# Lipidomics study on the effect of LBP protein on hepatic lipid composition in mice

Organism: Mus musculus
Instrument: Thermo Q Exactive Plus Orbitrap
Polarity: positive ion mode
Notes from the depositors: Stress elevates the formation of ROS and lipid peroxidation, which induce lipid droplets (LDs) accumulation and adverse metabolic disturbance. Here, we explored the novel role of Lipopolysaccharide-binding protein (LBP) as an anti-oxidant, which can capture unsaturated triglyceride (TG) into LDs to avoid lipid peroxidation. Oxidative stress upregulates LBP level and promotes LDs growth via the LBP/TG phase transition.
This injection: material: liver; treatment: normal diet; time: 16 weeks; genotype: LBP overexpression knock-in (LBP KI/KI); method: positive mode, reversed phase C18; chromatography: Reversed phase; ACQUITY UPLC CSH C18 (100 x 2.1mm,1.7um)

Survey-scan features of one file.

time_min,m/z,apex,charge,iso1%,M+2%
10.59,532.4232,1.4e5,-,-,-
10.59,572.4906,1.3e5,-,-,-
10.62,846.6021,9.3e5,1,53,-
10.62,791.6153,7.0e5,-,-,-
10.62,880.5094,6.7e5,1,42,-
10.62,874.4910,5.0e5,-,-,-
10.62,271.1915,2.1e5,-,-,-
10.62,949.5102,1.7e5,-,-,-
10.62,245.2274,1.5e5,-,-,-
10.64,718.5785,1.2e6,1,41,-
10.64,281.2124,2.0e5,-,-,-
10.64,316.2857,1.3e5,-,-,-
10.66,617.5176,1.2e6,1,45,-
10.66,337.2750,8.6e5,-,-,-
10.66,1256.0081,6.3e5,-,-,-
10.66,609.4562,3.9e5,-,-,-
10.66,599.5058,3.7e5,-,-,-
10.66,661.5558,2.8e5,-,-,-
10.66,343.2494,1.3e5,-,-,-
10.68,1499.9373,1.3e6,1,85,39
10.68,613.4838,1.3e6,1,41,-
10.68,774.9321,1.1e6,2,67,-
10.68,760.9331,4.4e5,2,83,-
10.68,1520.8617,2.8e5,1,76,-
10.68,769.4222,2.1e5,-,-,-
10.68,773.5903,1.8e5,-,-,-
10.70,902.8203,1.4e6,-,-,-
10.70,852.8042,9.8e5,1,55,-
10.70,902.5901,9.5e5,1,52,-
10.70,880.8359,7.6e5,-,-,-
10.70,904.8355,7.2e5,-,-,-
10.70,824.7736,6.7e5,-,-,-
10.70,771.6414,4.4e5,-,-,-
10.70,874.5768,2.5e5,-,-,-
10.70,1465.9033,2.2e5,-,-,-
10.70,630.4619,1.1e5,-,-,-
10.73,850.5760,1.9e6,1,51,16
10.73,203.1517,1.0e6,-,-,-
10.73,203.1578,6.5e5,-,-,-
10.73,835.2867,6.4e5,1,37,-
